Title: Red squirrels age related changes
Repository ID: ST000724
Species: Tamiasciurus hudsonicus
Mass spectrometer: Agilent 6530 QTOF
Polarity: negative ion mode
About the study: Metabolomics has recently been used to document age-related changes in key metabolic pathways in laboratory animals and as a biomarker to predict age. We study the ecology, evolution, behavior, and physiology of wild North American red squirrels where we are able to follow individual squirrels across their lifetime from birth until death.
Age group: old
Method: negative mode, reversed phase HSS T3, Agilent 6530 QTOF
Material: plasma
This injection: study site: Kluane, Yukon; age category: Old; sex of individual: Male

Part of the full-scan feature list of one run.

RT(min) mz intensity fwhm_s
23.56 194.925 1.6e3 24
23.56 599.357 1.6e3 2
23.57 597.358 3.7e3 3
23.57 607.393 2.3e3 3
23.57 758.542 1.8e3 5
23.57 361.310 1.6e3 3
23.57 477.305 1.3e3 22
23.59 967.735 1.4e3 12
23.60 146.924 3.9e3 55
23.60 316.941 1.3e3 24
23.60 926.587 1.3e3 3
23.60 751.558 3.0e3 3
23.60 924.588 2.6e3 3
23.60 934.613 2.2e3 3
23.60 159.949 1.4e3 5
23.60 955.722 1.4e3 34
23.61 768.540 4.3e3 4
23.61 778.568 2.8e3 4
23.61 846.580 1.9e3 5
23.61 732.559 1.8e3 4
23.62 555.442 1.7e3 10
23.63 148.929 1.3e3 11
23.65 134.864 2.4e3 9
23.65 567.382 1.5e3 4
23.65 577.416 1.3e3 2
23.65 692.488 1.5e3 3
23.66 459.227 5.3e3 4
23.66 787.522 3.4e3 4
23.66 449.198 3.3e3 4
23.66 709.505 3.1e3 4
23.66 474.221 2.8e3 4
23.66 430.195 2.2e3 3
23.66 629.240 1.6e3 4
23.66 855.509 1.3e3 4
23.67 750.546 3.9e3 3
23.67 749.546 3.8e3 4
23.67 440.223 3.8e3 4
23.67 379.283 3.4e3 3
23.67 498.230 2.8e3 4
23.67 347.272 2.2e3 3
23.67 411.221 1.6e3 3
23.67 489.216 1.6e3 22
23.67 740.524 1.3e3 11
23.70 136.893 4.1e3 59
23.70 564.399 2.0e3 3
23.70 165.896 1.6e3 7
23.70 159.946 1.5e3 34
23.70 567.351 1.8e3 2
23.71 652.456 8.7e3 4
23.71 138.895 2.1e3 20
23.71 642.426 1.8e3 3
23.72 221.904 1.4e3 23
23.73 102.950 2.2e3 8
23.74 752.544 5.5e3 4
23.75 510.266 3.4e3 3
23.75 557.459 5.2e3 10
23.75 718.504 3.2e3 4
23.76 813.539 8.3e3 4
23.76 772.555 4.1e3 4
23.76 881.524 3.2e3 4
23.76 803.513 2.6e3 5
23.76 764.530 2.0e3 4
23.76 949.516 1.8e3 3
23.76 684.411 1.3e3 11
23.77 735.522 6.8e3 5
23.77 871.507 1.4e3 4
23.78 653.388 2.6e3 3
23.78 509.343 1.4e3 3
23.79 906.617 1.6e3 3
23.79 896.583 1.4e3 5
23.80 938.597 1.5e3 3
23.80 967.733 1.4e3 13
23.80 818.555 5.8e3 4
23.80 833.556 4.1e3 4
23.80 192.928 3.1e3 39
23.80 891.526 2.4e3 43
23.80 901.550 1.8e3 4
23.80 954.540 1.6e3 8
23.81 621.438 4.9e3 4
23.81 755.547 2.9e3 4
23.81 613.409 2.2e3 3
23.81 102.946 1.9e3 5
23.81 823.537 1.5e3 7
23.82 750.531 4.8e3 3
23.82 611.410 4.3e3 4
23.82 760.560 3.2e3 4
23.82 138.897 1.7e3 7
23.85 148.929 1.5e3 10
23.86 869.525 3.9e3 4
23.86 822.530 1.3e3 10
23.87 723.522 9.1e3 4
23.87 763.559 4.3e3 4
23.87 791.511 3.0e3 4
23.87 859.512 2.3e3 7
23.87 863.535 1.9e3 4
23.87 937.513 1.9e3 4
23.87 931.519 1.5e3 17
23.87 833.534 1.5e3 2
23.89 174.956 4.9e3 84
23.90 102.948 2.1e3 14
23.90 153.868 1.8e3 14
23.90 446.377 2.9e3 4
23.91 119.908 5.6e3 23
23.91 798.529 4.0e3 7
23.91 134.864 2.8e3 21
23.91 606.487 1.5e3 3
23.91 131.047 1.5e3 8
23.91 101.024 1.4e3 9
23.91 866.520 1.4e3 7
23.91 115.956 1.3e3 25
23.92 160.842 4.3e3 5
23.92 110.976 2.6e3 4
23.92 423.227 2.5e3 41
23.92 576.475 2.2e3 3
23.92 316.936 1.7e3 7
23.93 162.839 4.0e3 5
23.93 98.939 2.2e3 6
23.93 180.972 1.9e3 34
23.93 242.943 1.8e3 37
23.93 172.869 1.7e3 6
23.93 295.181 1.6e3 9
23.94 165.896 3.0e3 15
23.94 164.836 1.6e3 6
23.95 848.546 4.0e3 7
23.95 842.519 3.9e3 4
23.95 764.506 2.8e3 4
23.95 205.840 2.3e3 9
23.95 170.870 2.3e3 6
23.95 668.584 1.9e3 3
23.95 766.521 1.5e3 4
23.95 832.496 1.3e3 3
23.95 734.537 8.6e3 4
23.95 744.564 8.6e3 4
23.95 163.898 6.8e3 14
23.95 565.369 2.8e3 4
23.95 207.836 2.2e3 10
23.95 352.917 1.9e3 40
23.95 121.904 1.9e3 13
23.95 910.505 1.9e3 6
23.96 132.869 2.9e3 49
23.96 201.889 1.4e3 10
23.97 786.555 3.4e3 5
23.98 173.926 6.0e3 24
23.98 203.972 2.8e3 24
23.98 348.946 2.8e3 12
23.98 812.545 1.9e3 6
23.98 376.926 1.8e3 23
23.99 173.958 5.1e3 25
23.99 954.516 1.6e3 6
24.00 814.518 8.5e3 5
24.00 362.946 4.9e3 20
24.00 960.521 4.7e3 5
24.00 882.506 3.4e3 5
24.00 759.565 1.6e3 5
24.00 487.307 1.4e3 18
24.00 950.492 1.8e3 7
24.01 207.923 2.5e3 45
24.02 231.931 3.3e3 35
24.02 348.952 2.4e3 5
24.02 148.929 1.4e3 18
24.03 138.896 1.5e3 9
24.04 136.894 2.8e3 10
24.04 383.352 2.1e3 3
24.05 898.561 2.3e3 3
24.05 428.188 1.5e3 8
24.05 221.903 1.3e3 8
24.05 792.522 1.5e3 3
24.06 790.521 3.3e3 6
24.06 858.522 3.0e3 38
24.06 951.527 2.2e3 3
24.06 873.514 2.1e3 7
24.07 805.526 5.0e3 7
24.08 507.274 2.8e3 13
24.08 580.494 2.4e3 3
24.09 820.569 2.9e3 6
24.09 459.348 1.7e3 4
24.09 836.545 1.4e3 6
24.09 895.501 1.3e3 5
24.10 720.519 9.1e3 3
24.10 687.544 2.4e3 4
24.10 857.520 5.3e3 33
24.10 806.533 2.2e3 6
24.10 863.555 1.4e3 18
24.11 834.524 4.3e3 33
24.11 877.527 2.9e3 6
24.11 653.584 2.3e3 3
24.12 883.541 6.0e3 6
24.12 945.511 1.8e3 6
24.12 786.512 1.7e3 4
24.12 643.553 1.6e3 3
24.12 610.505 1.5e3 3
24.12 864.533 1.3e3 5
24.13 807.529 2.1e3 6
24.13 942.541 1.5e3 4
24.15 812.545 8.5e3 4
24.15 590.492 6.4e3 3
24.15 119.908 2.4e3 4
24.15 746.574 1.4e3 4
24.15 986.537 3.5e3 3
24.15 750.537 3.4e3 3
24.15 362.946 3.2e3 5
24.15 163.898 3.0e3 4
24.15 908.521 3.0e3 3
24.15 218.954 2.8e3 17
24.15 710.598 2.5e3 5
24.15 134.866 2.3e3 13
24.15 880.536 1.7e3 4
24.15 348.945 1.7e3 4
24.15 171.947 1.5e3 16
24.15 661.436 1.5e3 10
24.16 980.514 1.8e3 3
24.17 856.534 2.4e3 4
24.17 778.523 1.9e3 5
24.18 598.507 1.7e3 4
24.19 491.359 6.8e3 15
24.19 512.281 3.8e3 4
24.20 568.496 4.5e3 4
24.20 489.258 2.2e3 4
24.20 682.597 2.0e3 3
24.20 468.255 7.8e3 4
24.20 487.261 5.0e3 3
24.20 982.747 3.5e3 5
24.20 781.586 2.7e3 2
24.20 700.494 1.8e3 3
24.20 385.330 1.4e3 3
24.20 830.562 1.3e3 7
24.21 817.536 6.7e3 6
24.21 818.537 5.9e3 11
24.22 790.523 8.1e3 8
24.22 766.541 2.2e3 5
24.22 685.527 2.0e3 3
24.23 792.520 3.6e3 6
24.24 806.500 2.3e3 5
24.25 868.534 6.4e3 8
24.25 722.667 2.2e3 16
24.25 884.520 2.8e3 7
24.25 841.562 2.3e3 5
24.25 956.517 1.5e3 8
24.26 936.517 1.8e3 6
24.27 362.946 3.5e3 9
24.27 326.187 1.4e3 19
24.27 952.508 1.3e3 5
24.28 365.342 4.7e3 4
24.28 163.898 3.7e3 4
24.28 119.907 2.7e3 5
24.28 538.297 2.3e3 3
24.28 348.947 2.3e3 3
24.29 962.534 3.4e3 6
24.29 912.514 1.8e3 9
24.29 838.558 1.6e3 5
24.29 136.893 1.4e3 9
24.30 144.923 6.4e3 17
24.30 844.532 4.5e3 4
24.30 766.521 3.8e3 2
24.31 814.561 7.0e3 6
24.31 741.545 2.0e3 5
24.32 817.549 5.9e3 5
24.33 909.528 1.3e3 5
24.34 732.499 1.7e3 4
24.34 910.521 1.4e3 6
24.35 986.536 2.3e3 5
24.35 980.512 1.4e3 6
24.35 900.573 1.4e3 4
24.35 830.525 2.1e3 3
24.35 908.522 2.1e3 4
24.36 876.576 5.5e3 5
24.36 698.911 1.9e3 14
24.37 920.558 2.6e3 5
24.37 134.867 2.4e3 5
24.39 624.521 1.5e3 4
24.39 704.527 1.4e3 4
24.40 770.514 9.0e3 5
24.40 720.501 1.3e3 5
24.40 835.531 1.3e3 13
24.42 708.498 6.4e3 3
24.44 773.536 1.4e3 6
24.45 734.512 8.5e3 4
24.47 684.499 1.9e3 4
24.49 696.604 2.8e3 5
24.49 862.442 2.1e3 3
24.49 773.553 1.7e3 4
24.50 572.482 7.3e3 4
24.50 782.498 2.2e3 4
24.50 752.526 1.7e3 4
24.50 814.559 2.4e3 4
24.50 726.523 2.0e3 4
24.50 888.523 1.8e3 4
24.51 129.936 5.8e3 12
24.51 860.525 1.7e3 5
24.51 840.576 1.6e3 5
24.51 723.670 1.4e3 9
24.52 173.929 7.4e3 10
24.52 788.975 2.3e3 11
24.52 836.577 1.8e3 4
24.52 706.545 1.4e3 4
24.52 147.927 1.3e3 7
24.52 159.946 1.3e3 6
24.53 353.343 4.1e3 3
24.53 710.516 2.7e3 4
24.53 938.529 1.7e3 4
24.54 217.952 8.3e3 5
24.54 920.564 5.8e3 3
24.54 728.528 1.8e3 6
24.55 790.557 7.9e3 4
24.55 817.577 1.3e3 3
24.56 776.532 1.8e3 5
24.57 912.461 1.8e3 3
24.58 686.514 1.7e3 4
24.58 752.633 1.3e3 5
24.59 724.534 3.4e3 4
24.60 888.457 1.7e3 2
24.62 840.563 1.4e3 4
24.66 526.277 4.8e3 3
24.66 473.400 4.1e3 3
24.67 814.527 7.3e3 2
24.67 598.497 4.7e3 4
24.67 715.531 3.7e3 5
24.67 781.560 2.7e3 6
24.67 890.460 2.6e3 4
24.67 915.527 2.4e3 6
24.67 132.940 2.0e3 7
24.67 894.452 1.9e3 4
24.67 705.550 1.5e3 7
24.67 866.590 1.4e3 6
24.67 519.403 1.3e3 4
24.68 714.511 7.2e3 5
24.68 146.925 6.8e3 6
24.68 738.513 6.4e3 5
24.68 283.264 4.6e3 4
24.68 782.565 4.6e3 4
24.68 850.565 3.9e3 4
24.68 293.179 3.9e3 5
24.68 891.524 2.8e3 6
24.68 102.935 2.7e3 4
24.68 845.561 2.6e3 12
24.68 148.929 2.5e3 4
24.68 194.924 2.3e3 5
24.68 981.741 2.1e3 5
24.68 658.557 1.9e3 7
24.68 431.193 1.8e3 5
24.68 849.580 1.6e3 6
24.68 977.757 1.5e3 5
24.68 377.272 1.4e3 5
24.68 403.165 1.4e3 6
24.68 281.248 1.3e3 5
24.68 530.275 1.3e3 4
24.68 411.385 1.3e3 3
24.69 929.709 6.8e3 5
24.69 192.928 5.5e3 4
24.69 798.593 4.5e3 3
24.69 959.754 3.8e3 5
24.69 920.567 3.7e3 5
24.69 955.728 3.6e3 5
24.69 621.307 3.6e3 5
24.69 919.678 3.6e3 5
24.69 917.553 3.5e3 6
24.69 110.976 3.3e3 5
24.69 145.925 3.0e3 7
24.69 337.206 2.7e3 6
24.69 804.551 2.5e3 7
24.69 975.743 2.3e3 6
24.69 759.555 2.3e3 5
24.69 190.928 2.1e3 5
24.69 351.252 2.0e3 6
24.69 136.897 1.9e3 5
24.69 786.543 1.5e3 2
24.69 805.568 1.5e3 5
24.69 939.728 1.4e3 6
24.69 305.182 1.4e3 5
24.70 465.305 6.7e3 5
24.70 486.278 6.3e3 4
24.70 912.458 4.3e3 4
24.70 255.232 4.2e3 4
24.70 179.056 4.1e3 6
24.70 883.542 3.7e3 5
24.70 789.551 3.2e3 3
24.70 797.538 3.0e3 5
24.70 800.539 3.0e3 5
24.70 674.515 2.5e3 4
24.70 716.534 2.4e3 6
24.70 771.534 2.3e3 6
24.70 763.538 2.2e3 4
24.70 982.747 2.1e3 5
24.70 657.481 2.1e3 4
24.70 717.542 1.8e3 4
24.70 911.571 1.8e3 5
24.70 571.291 1.7e3 4
24.70 480.309 1.4e3 6
24.70 947.708 1.4e3 5
24.70 796.545 1.3e3 5
24.70 826.561 7.0e3 4
24.70 844.560 4.4e3 12
24.70 760.535 3.5e3 5
24.70 762.521 3.3e3 6
24.70 134.891 3.1e3 9
24.70 562.297 3.0e3 6
24.70 935.750 2.4e3 5
24.70 339.201 2.4e3 7
24.70 323.221 2.1e3 5
24.70 225.061 1.9e3 6
